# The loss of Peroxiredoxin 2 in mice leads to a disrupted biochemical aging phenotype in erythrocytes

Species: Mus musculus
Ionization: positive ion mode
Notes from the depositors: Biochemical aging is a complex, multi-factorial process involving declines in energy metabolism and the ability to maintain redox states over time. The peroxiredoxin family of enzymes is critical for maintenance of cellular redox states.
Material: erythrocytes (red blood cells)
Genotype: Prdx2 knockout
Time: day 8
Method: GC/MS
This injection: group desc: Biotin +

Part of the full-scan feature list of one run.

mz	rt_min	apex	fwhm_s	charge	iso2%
180.2	14.71	2.7e5	2	-	-
371.4	14.71	1.6e5	2	-	-
357.2	14.71	1.2e5	2	-	-
237.5	14.71	1.1e5	1	-	-
461.4	14.71	7.1e4	2	-	-
290.4	14.71	6.5e4	2	-	-
232.3	14.71	2.5e5	2	-	-
86.2	14.71	2.1e5	1	-	-
356.5	14.71	1.9e5	2	-	-
100.1	14.71	1.5e5	2	-	-
222.2	14.71	1.5e5	3	-	-
345.2	14.71	1.5e5	2	-	-
344.1	14.71	1.2e5	2	-	-
210.1	14.71	1.2e5	3	-	-
451.0	14.71	6.3e4	3	-	-
432.3	14.71	6.0e4	2	-	-
244.2	14.72	1.7e5	2	-	-
54.0	14.72	1.5e5	2	-	-
223.2	14.72	1.4e5	3	-	-
316.4	14.72	1.2e5	1	-	-
252.2	14.72	9.5e4	2	-	-
62.1	14.72	8.8e4	2	-	-
416.2	14.72	8.7e4	2	-	-
454.3	14.72	8.5e4	1	-	-
236.8	14.72	8.2e4	2	-	-
348.4	14.72	7.4e4	1	-	-
168.2	14.72	2.7e5	2	-	-
66.3	14.72	2.6e5	1	-	-
267.1	14.72	2.0e5	3	-	-
258.2	14.72	1.9e5	2	-	-
312.3	14.72	1.9e5	2	-	-
351.0	14.72	1.7e5	2	-	-
88.2	14.72	1.6e5	2	-	-
272.3	14.72	1.5e5	1	-	-
286.3	14.72	1.5e5	1	-	-
356.0	14.72	1.4e5	2	-	-
338.9	14.72	1.4e5	2	-	-
250.3	14.72	1.3e5	1	-	-
322.9	14.72	1.3e5	1	-	-
87.2	14.72	1.3e5	2	-	-
